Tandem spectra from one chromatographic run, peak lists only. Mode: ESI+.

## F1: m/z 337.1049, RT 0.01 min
[84.9606[1266], 158.9278[2644], 170.9267[715], 176.9364[1976], 181.0511[740], 186.9224[1887], 194.9480[1125], 198.9955[1655], 204.9330[1193], 214.9180[4453], 217.0034[847], 222.9427[1803], 232.9264[4253], 233.9667[2083], 240.9521[1071], 250.9376[7920], 258.9620[10000], 259.9633[1261], 276.9738[3035], 294.9175[1443], 312.9306[1587], 337.1022[2386]]

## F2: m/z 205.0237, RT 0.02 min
[84.9601[10000], 98.9864[5845], 102.9699[2705], 116.9972[2329], 120.9793[520], 135.0071[2520], 138.9623[544], 144.9916[2600], 153.0178[839], 156.9742[1012], 163.0014[2358], 174.9831[1475], 181.0113[717], 184.9706[439]]

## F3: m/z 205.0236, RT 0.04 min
[81.9617[390], 84.9603[10000], 98.9866[3953], 102.9702[2188], 116.9971[2690], 120.9802[551], 135.0070[1655], 138.9620[399], 144.9908[2354], 153.0182[425], 156.9760[321], 163.0026[2515], 174.9841[1171], 181.0112[1278], 184.9679[453]]

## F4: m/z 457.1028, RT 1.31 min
[105.0339[446], 120.0796[366], 174.0215[1505], 192.0322[3154], 208.0588[347], 210.0432[5825], 211.0449[656], 218.0116[1550], 228.0537[4001], 236.0221[3813], 237.0249[495], 254.0332[10000], 255.0363[927], 272.0450[2405], 296.0520[829], 327.1010[1188], 345.1120[1175], 353.0826[538], 371.0927[371], 397.0710[1138], 415.0824[2479], 416.0858[668]]

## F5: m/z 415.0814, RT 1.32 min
[105.0337[918], 118.0646[530], 136.0615[2742], 137.0607[914], 155.0698[837], 162.0412[1270], 192.0334[637], 208.0041[583], 210.0425[963], 218.0137[469], 228.0551[965], 233.0833[649], 236.0226[900], 237.0720[10000], 238.0763[1514], 239.0859[651], 254.0327[1401], 255.0394[374], 272.0434[404], 281.0980[577], 325.0620[422], 330.0887[500]]

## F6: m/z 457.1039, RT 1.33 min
[105.0332[931], 174.0219[1503], 192.0325[3152], 193.0357[424], 208.0595[395], 210.0430[4985], 211.0469[753], 218.0119[1818], 228.0536[4263], 229.0538[390], 236.0226[4927], 237.0289[511], 254.0328[10000], 255.0361[797], 272.0432[2537], 273.0419[402], 296.0555[1134], 327.1015[1307], 345.1119[1345], 397.0714[1338], 415.0815[2360], 416.0826[666]]

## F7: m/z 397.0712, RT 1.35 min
[105.0331[1199], 174.0217[2333], 175.0210[311], 180.0314[338], 192.0324[5923], 193.0357[667], 210.0435[8398], 211.0459[606], 218.0127[2178], 228.0541[6621], 229.0567[894], 236.0217[4299], 237.0272[859], 245.0325[388], 254.0337[10000], 255.0358[885], 272.0447[2922], 278.0501[429], 296.0545[1688], 327.0997[412], 337.1052[591], 345.1124[318]]

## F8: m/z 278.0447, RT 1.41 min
[105.0346[885], 120.0808[583], 162.0211[887], 163.0074[459], 174.0224[3276], 180.0319[1094], 181.0175[746], 183.0309[700], 192.0320[7979], 193.0353[598], 198.0425[603], 199.0268[705], 210.0433[10000], 211.0427[649], 218.0114[848], 228.0537[5981], 234.9521[1488], 236.0215[2062], 245.0303[501], 252.9637[421], 254.0330[2283], 272.0427[581]]

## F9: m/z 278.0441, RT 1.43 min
[105.0338[880], 120.0806[547], 162.0218[1154], 165.0209[652], 174.0215[3296], 180.0329[1580], 183.0330[746], 192.0323[7437], 193.0353[703], 198.0453[521], 201.0421[410], 210.0426[10000], 211.0456[671], 218.0116[547], 228.0525[6914], 234.9495[1348], 236.0231[1403], 245.0283[860], 252.9628[446], 254.0332[3416], 255.0348[475], 272.0431[739]]

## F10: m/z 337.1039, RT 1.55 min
[105.0340[1515], 162.0527[612], 174.0217[3638], 192.0325[6543], 193.0378[1172], 196.0550[909], 208.0040[598], 210.0423[9458], 211.0474[733], 218.0114[2830], 228.0544[7246], 229.0607[623], 236.0233[4915], 237.0253[1000], 253.0486[789], 254.0332[10000], 255.0381[1038], 258.9613[1290], 268.0749[712], 272.0440[2881], 296.0559[1373], 337.1039[1553]]

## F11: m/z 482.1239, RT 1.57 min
[116.0019[641], 134.0111[495], 142.0158[641], 188.0371[520], 206.0469[913], 210.0423[618], 224.0572[824], 236.0596[604], 259.0753[5674], 260.0613[797], 265.1158[1276], 276.0159[890], 277.0856[10000], 278.0860[1544], 281.0736[576], 287.0965[493], 295.0988[1082], 303.0665[1075], 312.0689[1072], 321.0746[485], 339.0873[451], 438.1355[587]]

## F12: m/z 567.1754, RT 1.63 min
[105.0336[1044], 130.0473[724], 254.0362[1015], 259.0753[5142], 260.0776[1406], 277.0858[10000], 278.0873[1456], 281.0721[749], 287.0999[4780], 288.1077[678], 295.0959[832], 303.0663[2637], 304.0810[720], 312.0718[3582], 321.0761[932], 339.0907[711], 344.1265[1976], 386.0925[915], 479.1962[961], 504.1005[1294], 505.1082[687], 567.1804[1664]]

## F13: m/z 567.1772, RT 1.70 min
[210.0450[1027], 236.0223[572], 254.0325[1318], 259.0760[4382], 260.0580[886], 277.0847[10000], 278.0882[1245], 281.0734[596], 287.0980[2242], 288.1020[499], 295.0944[795], 303.0717[992], 309.0822[490], 312.0705[1283], 339.0866[569], 343.0650[578], 344.1264[1335], 345.1204[519], 479.2005[1180], 504.1083[925], 523.1850[572], 567.1751[1318]]

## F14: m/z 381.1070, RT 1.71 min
[91.0549[1199], 105.0348[1044], 157.1238[1451], 174.0244[836], 186.1484[1594], 192.0315[1102], 196.0540[849], 199.0263[829], 202.0474[10000], 203.0506[1193], 207.0997[914], 210.0439[1873], 217.0362[1555], 228.0532[1614], 234.0223[817], 235.0469[1530], 236.0219[1516], 236.0538[790], 254.0333[3059], 259.0753[1193], 277.0813[1057], 295.1022[6104]]

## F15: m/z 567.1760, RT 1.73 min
[210.0428[479], 259.0738[5049], 260.0733[839], 277.0854[10000], 278.0854[1292], 281.0719[428], 287.0995[1375], 295.0994[699], 303.0675[915], 307.0924[352], 309.0829[415], 312.0691[1013], 321.0758[549], 343.0589[432], 344.1278[1305], 345.1082[525], 395.1257[364], 479.1991[1014], 480.2003[335], 504.1062[693], 523.1874[443], 567.1746[1671]]

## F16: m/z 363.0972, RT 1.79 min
[91.0538[1672], 97.9912[1873], 109.0640[724], 116.0007[1804], 130.0506[907], 134.0121[1484], 142.0174[1597], 157.1235[1094], 160.0296[1328], 188.0382[1189], 192.0334[1097], 206.0493[2052], 210.0433[1437], 218.0480[2522], 224.0579[1522], 234.0221[876], 236.0604[3528], 259.0750[7720], 260.0584[1787], 277.0856[10000], 278.0885[2191], 303.0691[1125]]

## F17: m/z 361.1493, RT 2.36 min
[105.0327[538], 107.0865[626], 109.0640[10000], 110.0690[896], 121.0635[1241], 121.0993[697], 123.0802[1173], 131.0845[607], 139.0715[672], 141.0176[1129], 149.0957[2122], 158.0612[2634], 160.0275[868], 163.0748[719], 165.0556[989], 167.1061[1521], 184.0371[681], 200.0161[1649], 208.0277[983], 226.0398[822], 275.0691[1098], 293.0781[644]]

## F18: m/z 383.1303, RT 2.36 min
[130.0861[585], 142.0173[778], 149.0238[682], 149.0970[437], 190.0482[620], 207.0983[10000], 208.0026[1444], 208.1026[483], 217.0366[509], 221.0396[422], 236.0183[397], 241.0687[636], 254.0367[1450], 263.1061[595], 272.0449[1841], 280.0081[682], 281.0083[407], 298.0236[1272], 317.1879[539], 383.1311[911]]

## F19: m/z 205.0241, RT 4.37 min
[56.9691[543], 84.9603[10000], 98.9860[6484], 102.9687[1342], 116.9958[3208], 120.9782[671], 135.0068[2849], 144.9916[2639], 153.0196[518], 163.0020[3699], 181.0108[1169]]

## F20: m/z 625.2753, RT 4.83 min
[190.9962[1405], 205.0105[1113], 209.0068[1337], 233.0069[3938], 251.0177[1899], 339.2677[980], 381.3154[1664], 399.3244[956], 414.3006[3516], 453.2140[997], 463.2021[2400], 481.2118[1766], 505.2169[990], 523.2361[1683], 541.2322[2383], 565.2440[1565], 568.2296[1014], 583.2552[10000], 584.2570[3403], 586.2352[1143], 622.0286[8809], 623.0340[1676]]

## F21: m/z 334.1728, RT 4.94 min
[84.9594[1002], 105.0332[2529], 149.0595[10000], 150.0637[848], 158.9284[1299], 176.9380[1549], 186.9208[757], 194.9473[1050], 204.9311[1382], 214.9164[1859], 222.9439[1151], 232.9282[2423], 233.9683[424], 240.9505[394], 250.9383[4194], 251.9428[411], 258.9630[1037], 268.9503[494]]

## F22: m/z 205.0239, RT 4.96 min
[84.9599[10000], 98.9854[5010], 102.9697[1940], 116.9965[2778], 120.9814[328], 135.0078[1681], 144.9910[3030], 153.0176[735], 163.0027[1451], 174.9844[419], 181.0137[1063]]

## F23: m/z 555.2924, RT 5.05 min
[61.0412[1155], 121.1007[814], 133.0999[559], 147.1146[552], 149.1333[493], 159.0278[481], 193.1187[459], 199.0216[722], 237.0699[640], 255.2107[4268], 256.2141[699], 273.2222[6885], 274.2224[1122], 285.2591[2333], 301.2169[3442], 302.2170[715], 319.2269[10000], 320.2289[1503], 341.2099[626], 454.2946[656], 517.2462[544], 553.2958[622]]

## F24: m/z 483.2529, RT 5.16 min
[103.0362[320], 141.0160[579], 159.1151[361], 161.1296[304], 162.1117[10000], 163.1140[1053], 173.1337[310], 255.2103[1462], 273.2172[474], 322.1480[410], 424.1805[1220], 425.1783[302]]

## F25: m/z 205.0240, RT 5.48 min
[81.9594[544], 84.9597[10000], 98.9869[5889], 102.9702[1455], 116.9968[4121], 120.9809[645], 135.0086[2438], 144.9926[2910], 153.0163[745], 163.0015[1705], 174.9864[430], 181.0114[925]]

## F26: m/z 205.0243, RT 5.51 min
[84.9597[10000], 98.9861[5005], 102.9698[2013], 116.9958[2817], 120.9816[748], 135.0070[1576], 144.9910[1722], 153.0170[971], 163.0033[1534], 181.0119[646]]

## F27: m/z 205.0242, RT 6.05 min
[77.0398[390], 84.9600[10000], 98.9867[3127], 101.9846[543], 102.9709[1958], 116.9972[2410], 120.9791[398], 135.0078[2000], 144.9910[2184], 153.0192[535], 163.0032[2440], 181.0136[306]]

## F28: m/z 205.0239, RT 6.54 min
[81.9607[439], 84.9598[10000], 98.9865[6074], 102.9705[2676], 116.9957[2397], 120.9815[936], 135.0081[3264], 144.9912[3088], 153.0173[583], 163.0023[2698], 181.0148[1033]]

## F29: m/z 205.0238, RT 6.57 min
[84.9603[10000], 98.9869[4702], 102.9696[1591], 116.9967[2605], 120.9789[497], 135.0069[1243], 144.9898[1967], 153.0176[976], 163.0022[1764], 181.0145[854]]

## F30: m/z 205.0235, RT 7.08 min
[81.9608[382], 84.9599[10000], 98.9868[5615], 102.9709[950], 116.9970[3091], 120.9797[638], 135.0064[1996], 144.9904[2202], 153.0154[513], 163.0019[2449], 181.0132[759]]

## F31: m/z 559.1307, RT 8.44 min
[149.0140[514], 240.9190[565], 330.8806[649], 559.1316[10000]]

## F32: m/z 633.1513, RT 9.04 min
[158.9625[494], 226.9510[999], 337.1056[10000], 338.1078[1860], 633.1495[3293]]

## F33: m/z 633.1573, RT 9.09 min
[149.0179[438], 226.9516[821], 337.1047[10000], 338.1073[1033], 633.1516[1112]]

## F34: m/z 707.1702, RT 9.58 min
[149.0182[873], 226.9519[792], 337.1035[909], 390.8561[623], 530.7505[472], 707.1709[10000]]

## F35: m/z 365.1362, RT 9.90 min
[90.9766[10000], 143.0306[541], 158.9645[5742], 163.0341[971], 184.8871[638], 226.9512[1539], 365.1363[5664]]

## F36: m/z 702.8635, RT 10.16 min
[129.9873[450], 149.0184[739], 158.9633[2477], 226.9514[10000], 285.0026[535], 337.1008[1017], 362.9258[583], 430.9108[433], 644.0154[712]]

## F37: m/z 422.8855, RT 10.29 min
[90.9767[3406], 149.0188[10000], 150.0201[486], 158.9667[1549], 163.0338[736], 184.8862[871], 216.9234[1562], 218.9221[531], 226.9481[538], 240.9186[1843]]

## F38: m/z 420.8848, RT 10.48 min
[80.9481[989], 90.9774[3198], 129.9852[607], 149.0187[10000], 158.9627[1666], 216.9217[1537], 217.0024[512], 218.0770[500], 222.9109[801], 226.9504[995]]

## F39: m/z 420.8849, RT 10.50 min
[80.9501[1759], 82.9465[790], 90.9764[2469], 149.0187[10000], 158.9642[2236], 216.9213[1244], 222.9066[539], 226.9510[833], 240.9175[944]]

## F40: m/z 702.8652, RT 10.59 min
[90.9771[645], 120.9859[459], 149.0145[377], 158.9644[2944], 163.0329[333], 226.9512[10000], 227.9548[630], 265.9629[305], 284.9971[356], 294.9398[1087], 362.9279[785], 430.9148[545]]

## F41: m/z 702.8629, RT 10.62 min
[90.9751[771], 149.0183[672], 158.9625[1703], 226.9018[324], 226.9509[10000], 227.9564[508], 265.9637[420], 294.9353[596], 337.1057[596], 362.9292[1364], 430.9104[660]]

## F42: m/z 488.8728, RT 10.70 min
[80.9488[783], 90.9769[1832], 129.9868[941], 149.0182[10000], 150.0229[533], 158.9632[3198], 216.9212[1750], 217.0051[1436], 226.9513[2218], 240.9153[614], 284.9962[1022], 487.3630[1115]]

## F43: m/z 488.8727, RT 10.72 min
[80.9468[729], 90.9761[1532], 129.9881[430], 149.0184[10000], 150.0205[792], 158.9634[3933], 161.0192[415], 163.0333[415], 172.0394[411], 216.9197[1145], 217.0073[894], 218.9175[386], 226.9496[1671], 240.9151[517], 284.9934[1063], 487.3629[1053]]

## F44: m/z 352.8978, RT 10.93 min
[80.9491[1270], 82.9452[619], 90.9773[2886], 148.9904[573], 149.0174[10000], 158.9632[1971], 216.9242[760], 226.9550[535]]

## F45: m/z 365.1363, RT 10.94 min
[90.9767[10000], 158.9645[5547], 161.0203[407], 163.0314[698], 226.9518[2238], 365.1343[2661]]

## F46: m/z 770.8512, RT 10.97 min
[149.0182[1201], 158.9623[2334], 226.8974[427], 226.9514[10000], 284.9942[568], 294.9399[961], 362.9261[2330], 430.9171[1209], 498.9021[385]]

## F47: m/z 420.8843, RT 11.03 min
[80.9491[1400], 82.9440[473], 90.9768[2394], 149.0187[10000], 150.0228[571], 158.9640[3210], 216.9214[1191], 217.0035[503], 218.9191[467], 284.9986[731]]

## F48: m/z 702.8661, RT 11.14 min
[90.9775[588], 149.0191[362], 158.9634[2230], 226.9505[10000], 227.9539[461], 294.9401[435], 362.9281[1361], 430.9110[501]]

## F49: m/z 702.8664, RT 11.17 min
[90.9766[588], 149.0180[592], 158.9628[2120], 226.9507[10000], 227.9527[399], 265.9680[301], 284.9931[383], 294.9375[364], 299.0074[399], 362.9279[1432], 430.9147[429]]

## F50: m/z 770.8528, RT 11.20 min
[90.9758[372], 149.0164[328], 158.9638[1483], 226.9511[10000], 227.9520[323], 294.9419[632], 299.0107[557], 362.9265[2454], 430.9148[942]]

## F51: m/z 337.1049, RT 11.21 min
[90.9764[547], 135.0039[1213], 337.1040[10000]]

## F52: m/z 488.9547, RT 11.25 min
[90.9775[1757], 135.0046[407], 149.0174[10000], 158.9636[2296], 163.0380[596], 216.9204[1222], 217.0071[1757], 226.9493[1202], 284.9910[1141], 337.1001[448], 487.3518[412]]

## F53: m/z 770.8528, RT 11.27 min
[90.9763[655], 149.0170[527], 158.9643[1681], 226.9507[10000], 284.9901[555], 294.9377[1149], 362.9269[2612], 430.9131[1056]]

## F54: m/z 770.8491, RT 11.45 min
[90.9760[798], 135.0028[401], 149.0180[472], 158.9643[1537], 226.9513[10000], 227.9542[500], 228.9595[430], 265.9615[404], 284.9899[642], 294.9373[659], 299.0094[409], 362.9271[2161], 430.9131[1093]]

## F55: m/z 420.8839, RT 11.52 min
[80.9489[828], 90.9763[1061], 149.0184[10000], 158.9619[1754], 175.0328[412], 216.9252[734], 217.0024[385], 218.9190[385], 226.9510[448], 284.9939[367]]

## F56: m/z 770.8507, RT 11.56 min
[90.9756[651], 149.0174[573], 158.9642[1825], 226.9504[10000], 227.9545[395], 256.9581[352], 265.9640[476], 294.9383[911], 299.0089[374], 362.9255[1777], 430.9142[1309], 498.8983[300]]

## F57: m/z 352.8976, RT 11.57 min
[80.9517[497], 90.9777[1062], 104.9918[467], 148.9922[510], 149.0181[10000], 150.0217[675], 158.9630[1818]]

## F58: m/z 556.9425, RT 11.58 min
[90.9763[1071], 149.0178[10000], 150.0205[521], 158.9628[2305], 161.0168[346], 175.0360[483], 216.9219[1663], 217.0051[2075], 218.9203[483], 226.9527[2134], 284.9915[2642]]

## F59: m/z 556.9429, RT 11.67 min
[90.9769[1494], 129.9857[824], 149.0168[10000], 158.9632[2159], 163.0338[565], 175.0353[343], 216.9222[1799], 217.0038[2101], 218.9247[469], 226.9507[2272], 265.9598[381], 284.9940[1984]]

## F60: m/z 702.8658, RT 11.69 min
[90.9772[1155], 149.0189[467], 158.9631[2988], 226.9513[10000], 227.9544[845], 294.9384[390], 299.0087[373], 362.9276[1371], 430.9189[312]]

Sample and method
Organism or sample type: Homo sapiens
MS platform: impact
Method: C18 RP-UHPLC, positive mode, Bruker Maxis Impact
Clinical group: type 1 diabetes
Material: Urine
Data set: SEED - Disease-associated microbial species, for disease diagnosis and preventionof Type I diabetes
